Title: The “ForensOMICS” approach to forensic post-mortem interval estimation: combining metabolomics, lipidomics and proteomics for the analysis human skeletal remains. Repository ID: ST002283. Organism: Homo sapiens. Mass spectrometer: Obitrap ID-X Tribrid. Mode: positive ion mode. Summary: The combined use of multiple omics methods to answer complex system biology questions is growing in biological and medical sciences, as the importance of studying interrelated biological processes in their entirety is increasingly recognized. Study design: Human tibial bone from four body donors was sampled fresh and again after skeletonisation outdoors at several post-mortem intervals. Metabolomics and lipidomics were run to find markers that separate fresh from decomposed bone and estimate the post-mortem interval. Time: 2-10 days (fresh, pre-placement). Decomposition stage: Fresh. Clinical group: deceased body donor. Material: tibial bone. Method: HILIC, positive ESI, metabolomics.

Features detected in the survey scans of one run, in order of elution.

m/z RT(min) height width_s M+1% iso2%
154.0970 4.22 1.2e5 4 - -
621.7683 4.22 1.2e5 4 - -
876.6587 4.22 1.2e5 16 - -
920.6847 4.22 1.2e5 6 - -
528.4045 4.22 1.1e5 45 - -
682.9968 4.22 1.1e5 12 - -
523.3340 4.22 1.0e5 12 - -
596.3758 4.22 9.5e4 10 - -
424.2184 4.22 9.3e4 8 - -
172.0397 4.22 8.8e4 4 - -
506.3913 4.22 8.5e4 6 - -
328.1967 4.22 7.6e4 6 - -
577.8670 4.22 7.4e4 15 - -
622.4393 4.22 7.2e4 7 - -
688.4329 4.22 7.1e4 4 - -
597.0446 4.22 7.0e4 4 - -
385.2077 4.22 6.8e4 9 - -
637.1125 4.22 6.6e4 12 - -
463.2270 4.22 6.2e4 8 - -
267.1696 4.22 5.6e4 6 - -
555.8534 4.22 5.5e4 22 - -
129.0654 4.22 5.1e4 5 - -
158.1283 4.23 7.4e4 5 - -
275.1017 4.23 7.3e4 5 - -
160.1326 4.24 1.0e5 6 - -
139.0473 4.24 8.3e4 5 - -
163.0496 4.24 5.0e4 6 - -
467.2601 4.25 5.6e4 7 - -
156.0762 4.26 1.2e5 6 - -
124.0865 4.27 2.2e5 6 - -
312.1544 4.27 1.4e5 8 - -
669.3222 4.27 1.4e5 5 28 -
489.2422 4.27 1.2e5 6 - -
329.1810 4.27 8.3e4 7 - -
721.5046 4.27 8.3e4 10 46 -
110.0596 4.27 7.9e4 5 - -
315.1652 4.27 5.7e4 4 - -
212.0425 4.27 5.1e4 8 - -
351.1632 4.28 1.8e5 5 - -
365.1793 4.28 1.1e5 4 - -
177.0240 4.28 1.0e5 6 - -
322.1363 4.28 1.0e5 16 - -
378.1744 4.28 8.9e4 6 - -
337.1475 4.28 8.3e4 5 - -
325.1475 4.28 5.1e4 8 - -
357.1761 4.28 5.0e4 7 - -
144.0650 4.29 1.2e5 8 - -
331.0591 4.29 5.5e4 5 - -
158.0919 4.30 7.4e4 6 - -
184.1074 4.31 9.3e4 5 - -
508.3746 4.32 1.3e5 7 31 -
114.1021 4.32 1.0e5 4 - -
379.1585 4.32 7.4e4 7 - -
436.2158 4.32 6.9e4 8 - -
236.0998 4.33 9.6e4 5 - -
252.0946 4.33 8.8e4 5 - -
240.0947 4.33 8.4e4 8 - -
477.2419 4.33 6.0e4 6 - -
346.2764 4.34 7.1e4 15 - -
278.1102 4.34 5.1e4 7 - -
518.3197 4.36 8.2e4 7 - -
194.1169 4.37 1.0e5 24 - -
128.1065 4.37 5.8e4 5 - -
762.5306 4.39 8.1e4 7 - -
532.2386 4.41 1.0e5 7 - -
280.0591 4.41 5.0e4 6 - -
279.0690 4.42 3.6e5 6 6 36
343.0311 4.42 2.5e5 6 - -
307.1367 4.42 2.0e5 7 16 -
278.0612 4.42 1.9e5 4 - -
345.0289 4.42 1.7e5 6 - -
173.4618 4.42 1.6e5 4 - -
508.6585 4.42 1.4e5 4 - -
285.1547 4.42 1.2e5 7 - -
539.3822 4.42 1.0e5 7 - -
100.0866 4.42 9.9e4 5 - -
463.0784 4.42 8.9e4 4 - -
363.1651 4.42 7.2e4 6 - -
393.1740 4.42 6.7e4 10 - -
763.5331 4.42 6.5e4 6 - -
384.2350 4.42 5.8e4 5 - -
602.9422 4.42 5.6e4 12 - -
132.1014 4.42 5.4e4 7 - -
268.1282 4.44 8.1e4 9 - -
734.0176 4.46 2.7e5 23 16 -
183.0757 4.46 2.4e5 7 - -
267.0036 4.46 2.2e5 7 - -
371.1921 4.46 1.9e5 8 - -
173.4585 4.46 1.1e5 3 - -
554.0574 4.46 9.0e4 10 - -
583.4082 4.46 8.2e4 13 - -
405.0626 4.46 7.7e4 7 - -
598.0839 4.46 5.6e4 13 - -
520.3314 4.47 3.2e5 37 - -
482.0193 4.47 3.2e5 5 - -
344.2272 4.47 2.8e5 85 - -
200.1023 4.47 2.8e5 6 - -
857.5962 4.47 1.7e5 16 - -
537.6749 4.47 1.6e5 4 - -
624.4537 4.47 1.6e5 12 - -
753.4690 4.47 1.4e5 14 - -
578.0768 4.47 1.4e5 17 - -
493.6490 4.47 1.3e5 20 - -
731.9579 4.47 1.2e5 4 - -
687.9316 4.47 1.2e5 5 - -
469.0241 4.47 1.2e5 5 - -
269.0015 4.47 1.1e5 6 - -
843.5799 4.47 1.0e5 2 - -
128.0813 4.47 9.3e4 4 - -
155.0810 4.47 8.9e4 7 - -
242.1127 4.47 8.7e4 6 - -
611.0514 4.47 8.7e4 5 - -
300.0365 4.47 7.4e4 5 - -
568.4764 4.47 7.3e4 18 - -
842.0224 4.47 7.2e4 5 - -
223.0141 4.47 6.9e4 6 - -
565.3590 4.47 6.9e4 33 - -
729.5892 4.47 6.3e4 8 - -
207.9956 4.47 6.1e4 3 - -
369.1763 4.47 6.0e4 7 - -
609.3853 4.47 5.9e4 15 - -
822.5707 4.47 5.6e4 4 - -
393.2094 4.47 5.2e4 4 - -
384.2952 4.49 7.6e4 109 - -
564.0700 4.49 5.4e4 14 - -
755.5287 4.50 3.3e5 17 - -
682.4953 4.50 3.3e5 31 - -
254.1126 4.50 3.2e5 7 12 -
835.5829 4.50 3.0e5 4 97 -
704.5087 4.50 2.8e5 22 - -
557.9131 4.50 2.6e5 19 - -
326.3771 4.50 2.5e5 14 - -
484.0169 4.50 2.3e5 5 - -
904.6898 4.50 2.3e5 8 - -
283.1742 4.50 2.1e5 39 - -
239.0328 4.50 2.1e5 5 - -
621.3909 4.50 2.1e5 5 - -
668.4800 4.50 2.0e5 5 - -
948.7161 4.50 2.0e5 16 - -
491.3728 4.50 1.9e5 23 - -
221.0161 4.50 1.9e5 6 - -
992.7418 4.50 1.9e5 8 - -
734.5194 4.50 1.8e5 7 - -
816.6380 4.50 1.7e5 21 - -
592.7519 4.50 1.7e5 5 - -
712.5060 4.50 1.6e5 15 - -
858.0975 4.50 1.6e5 5 - -
567.3600 4.50 1.5e5 3 - -
526.4298 4.50 1.3e5 14 - -
607.4276 4.50 1.3e5 7 - -
901.6219 4.50 1.3e5 4 - -
775.9834 4.50 1.3e5 5 - -
533.7163 4.50 1.3e5 34 118 -
596.5078 4.50 1.2e5 8 - -
339.1655 4.50 1.1e5 19 - -
511.3259 4.50 1.1e5 10 - -
753.9708 4.50 1.1e5 24 - -
778.5443 4.50 1.1e5 7 - -
197.0914 4.50 1.1e5 6 - -
456.2443 4.50 1.1e5 6 - -
394.3517 4.50 1.0e5 18 - -
841.5209 4.50 9.6e4 2 - -
521.3337 4.50 9.5e4 9 - -
636.7775 4.50 9.2e4 5 - -
316.1968 4.50 9.1e4 5 - -
822.0691 4.50 9.1e4 8 - -
924.1370 4.50 9.0e4 2 - -
371.2272 4.50 8.4e4 13 - -
389.2570 4.50 8.2e4 27 - -
423.2742 4.50 8.2e4 4 - -
593.0861 4.50 8.1e4 7 - -
471.0217 4.50 8.0e4 9 - -
538.3433 4.50 8.0e4 12 - -
616.9576 4.50 8.0e4 8 - -
612.4244 4.50 7.8e4 5 - -
865.5934 4.50 7.8e4 5 - -
614.4817 4.50 7.8e4 4 - -
421.0584 4.50 7.6e4 5 - -
740.4616 4.50 7.6e4 14 - -
566.4252 4.50 7.6e4 5 - -
483.8770 4.50 7.5e4 16 65 -
625.7265 4.50 7.1e4 14 121 -
732.4588 4.50 7.1e4 5 - -
508.9932 4.50 7.0e4 8 - -
483.0218 4.50 7.0e4 3 - -
286.1751 4.50 6.9e4 4 - -
508.4557 4.50 6.8e4 62 - -
309.0949 4.50 6.8e4 7 - -
419.3149 4.50 6.6e4 16 - -
627.4343 4.50 6.4e4 5 - -
612.5025 4.50 6.3e4 16 - -
848.5130 4.50 6.2e4 13 - -
776.4839 4.50 5.8e4 6 - -
666.1292 4.50 5.8e4 3 - -
345.2306 4.50 5.6e4 26 - -
550.9186 4.50 5.6e4 9 - -
463.2263 4.50 5.5e4 4 - -
422.0518 4.50 5.3e4 5 - -
784.4874 4.50 5.3e4 10 - -
613.0932 4.50 5.3e4 9 - -
162.0081 4.50 5.2e4 7 - -
172.1074 4.50 5.1e4 7 - -
271.1391 4.52 2.6e5 7 15 -
157.0602 4.53 2.1e5 7 - -
173.4600 4.53 1.6e5 2 - -
581.7007 4.53 1.1e5 6 - -
621.7676 4.53 1.0e5 3 - -
294.1245 4.53 6.9e4 6 - -
146.0918 4.54 8.5e4 4 - -
342.2125 4.54 7.0e4 5 - -
251.1844 4.54 6.2e4 61 - -
182.0894 4.55 2.5e5 5 - -
143.0810 4.55 2.0e5 5 - -
329.1809 4.55 1.2e5 8 - -
203.1383 4.55 9.8e4 6 - -
329.1921 4.55 9.7e4 6 - -
533.3390 4.55 8.3e4 24 - -
100.0753 4.55 7.9e4 5 - -
494.3210 4.55 7.1e4 9 - -
668.9813 4.55 7.0e4 8 - -
514.3888 4.55 6.3e4 9 - -
640.4015 4.55 5.6e4 14 61 -
110.0596 4.55 5.5e4 6 - -
708.5094 4.55 5.3e4 14 - -
567.6943 4.55 5.3e4 11 - -
424.3626 4.55 5.1e4 18 - -
482.3594 4.56 1.9e5 6 18 -
181.1441 4.56 6.8e4 5 - -
612.7588 4.56 5.5e4 21 - -
114.1021 4.57 7.1e4 5 - -
249.1225 4.57 5.3e4 6 - -
201.1591 4.59 1.1e5 6 - -
351.1632 4.59 1.0e5 9 - -
195.1598 4.59 8.1e4 6 - -
721.5050 4.60 9.2e4 9 - -
312.1544 4.60 6.1e4 9 - -
244.1284 4.62 1.5e5 5 - -
173.4608 4.62 1.3e5 6 - -
464.4298 4.62 6.1e4 17 - -
250.9993 4.62 5.5e4 15 - -
382.2082 4.62 5.3e4 6 - -
145.0966 4.63 3.2e5 22 - -
144.1126 4.64 2.6e5 4 - -
422.2006 4.64 1.3e5 9 - -
397.2075 4.64 9.6e4 13 - -
797.9968 4.64 9.0e4 6 - -
150.0769 4.64 8.7e4 5 - -
400.2184 4.64 8.3e4 13 - -
281.1212 4.64 8.0e4 7 - -
173.1278 4.64 7.0e4 5 - -
637.1129 4.64 6.5e4 2 - -
201.1227 4.64 5.3e4 4 - -
126.0657 4.64 5.2e4 5 - -
266.1103 4.65 1.2e5 7 - -
158.1170 4.65 5.6e4 6 - -
199.1435 4.65 5.3e4 8 - -
307.1367 4.67 6.4e4 9 - -
585.3339 4.67 5.9e4 7 - -
170.1282 4.69 3.5e5 5 - -
280.1259 4.69 9.5e4 4 - -
246.1440 4.69 8.3e4 7 - -
159.0759 4.69 8.0e4 5 - -
479.3084 4.69 7.2e4 10 - -
379.1606 4.69 6.5e4 23 - -
156.0762 4.69 6.2e4 2 - -
285.1547 4.69 6.1e4 7 - -
181.0577 4.69 6.0e4 7 - -
114.0545 4.69 5.6e4 6 - -
144.9816 4.70 3.3e5 31 - -
216.0971 4.70 2.9e5 5 - -
199.0707 4.70 2.2e5 5 - -
325.2323 4.70 2.0e5 12 - -
300.2008 4.70 1.1e5 46 - -
254.0529 4.70 9.7e4 5 - -
365.1427 4.70 9.2e4 5 - -
430.2287 4.70 8.2e4 9 - -
110.0708 4.70 6.6e4 5 - -
611.8520 4.70 6.1e4 3 - -
328.2656 4.70 5.5e4 61 - -
295.2257 4.70 5.0e4 12 - -
377.1429 4.71 1.6e5 6 - -
171.0758 4.71 6.3e4 5 - -
355.1605 4.72 1.8e5 6 - -
173.4622 4.72 6.9e4 5 - -
363.1651 4.75 1.1e5 8 - -
371.1920 4.75 8.6e4 11 - -
170.0918 4.75 8.3e4 8 - -
356.1920 4.75 8.2e4 3 - -
651.4548 4.75 6.8e4 2 - -
316.1969 4.75 6.5e4 6 - -
378.1744 4.75 6.1e4 6 - -
343.1606 4.75 6.0e4 5 - -
385.1478 4.75 5.6e4 6 - -
292.1260 4.75 5.2e4 9 - -
393.1743 4.75 5.2e4 6 - -
300.1544 4.75 5.1e4 9 - -
337.1477 4.75 5.1e4 16 - -
255.1161 4.76 6.7e4 6 - -
201.1339 4.76 5.4e4 14 - -
494.8106 4.77 3.5e5 8 13 -
471.7946 4.77 2.0e5 8 - -
453.7840 4.77 6.7e4 8 - -
521.7713 4.77 5.9e4 8 - -
489.8055 4.77 5.0e4 5 - -
512.8208 4.78 6.8e4 8 42 -
492.2442 4.79 2.9e5 6 27 -
271.1392 4.79 1.6e5 6 12 -
226.1178 4.79 1.5e5 7 - -
183.0758 4.79 1.3e5 6 - -
270.1439 4.79 1.1e5 11 - -
329.1920 4.79 5.8e4 5 - -
130.0970 4.80 1.5e5 5 - -
189.1227 4.80 1.2e5 5 - -
226.0679 4.83 5.4e4 6 - -
166.0717 4.86 1.6e5 6 - -
753.4692 4.86 1.2e5 14 81 -
442.2287 4.86 1.2e5 12 - -
305.1560 4.86 8.6e4 2 - -
468.2441 4.86 7.6e4 7 - -
945.6488 4.86 5.2e4 5 98 -
128.0841 4.87 2.4e5 5 - -
312.1543 4.87 1.4e5 8 19 -
311.1702 4.87 1.3e5 5 - -
245.1599 4.87 5.8e4 6 - -
128.0870 4.87 5.7e4 4 - -
111.0548 4.90 6.6e4 7 - -
577.8665 4.91 8.7e4 2 - -
256.1283 4.91 8.1e4 12 - -
129.0783 4.91 7.6e4 5 - -
118.1221 4.91 7.6e4 7 - -
793.0625 4.91 7.6e4 6 - -
185.0913 4.91 5.6e4 9 - -
145.1330 4.91 5.1e4 8 - -
139.0860 4.92 8.9e4 3 - -
213.0862 4.92 5.2e4 7 - -
330.1648 4.93 9.9e4 11 - -
245.1851 4.93 7.9e4 12 - -
252.0946 4.94 2.1e5 7 - -
212.1022 4.94 1.6e5 7 - -
199.1070 4.94 8.6e4 6 - -
158.1534 4.95 3.4e5 5 11 -
228.0971 4.95 2.2e5 7 - -
245.1236 4.95 9.3e4 6 - -
230.1127 4.95 6.1e4 7 - -
732.4582 4.95 5.1e4 10 - -
171.1234 4.96 2.7e5 5 - -
778.0435 4.96 2.1e5 6 - -
184.0632 4.96 2.0e5 5 - -
139.0860 4.96 1.9e5 5 - -
174.1231 4.96 1.9e5 5 - -
665.4173 4.96 1.8e5 9 - -
279.1694 4.96 1.4e5 7 - -
552.6847 4.96 1.3e5 5 - -
879.6092 4.96 1.3e5 5 - -
836.5865 4.96 1.3e5 4 - -
599.8797 4.96 9.5e4 15 - -
596.7110 4.96 9.4e4 20 - -
218.1379 4.96 8.8e4 6 - -
690.9948 4.96 8.2e4 3 - -
136.0865 4.96 8.2e4 4 - -
489.3131 4.96 7.9e4 8 - -
445.2871 4.96 7.5e4 7 33 -
570.4557 4.96 7.5e4 7 - -
842.0228 4.96 6.4e4 9 - -
708.5094 4.96 6.4e4 7 - -
923.6351 4.96 6.0e4 8 - -
139.1224 4.96 5.8e4 3 - -
888.1084 4.96 5.8e4 12 - -
815.0752 4.96 5.7e4 10 - -
722.5075 4.96 5.7e4 9 - -
611.0517 4.96 5.5e4 7 156 -
921.6880 4.96 5.5e4 7 - -
379.2483 4.96 5.0e4 6 - -
426.2341 4.96 5.0e4 10 - -
351.1631 4.98 2.3e5 12 - -
131.0810 4.98 9.1e4 6 - -
626.0615 4.98 6.6e4 11 - -
352.1585 4.98 5.4e4 6 - -
223.0682 4.99 5.9e4 5 - -
270.1439 5.01 1.5e5 9 - -
292.1258 5.01 5.4e4 10 - -
173.4611 5.02 9.9e4 5 - -
858.6000 5.02 8.7e4 2 - -
636.4444 5.02 6.7e4 8 - -
385.1713 5.02 5.2e4 9 - -
143.1174 5.03 8.9e4 6 - -
319.1366 5.03 8.7e4 8 - -
257.1123 5.03 7.1e4 6 - -
297.1547 5.04 1.1e5 8 - -
285.1548 5.04 5.3e4 6 - -
355.2081 5.05 6.0e4 7 - -
427.2290 5.08 1.0e5 8 - -
422.2005 5.08 7.2e4 8 - -
283.1391 5.08 5.2e4 14 - -
449.2111 5.09 9.4e4 7 - -
307.1375 5.09 7.4e4 8 - -
514.2257 5.10 1.9e5 7 28 -
478.1896 5.10 1.9e5 5 24 -
456.2081 5.10 1.3e5 6 26 -
400.2183 5.10 6.2e4 12 - -
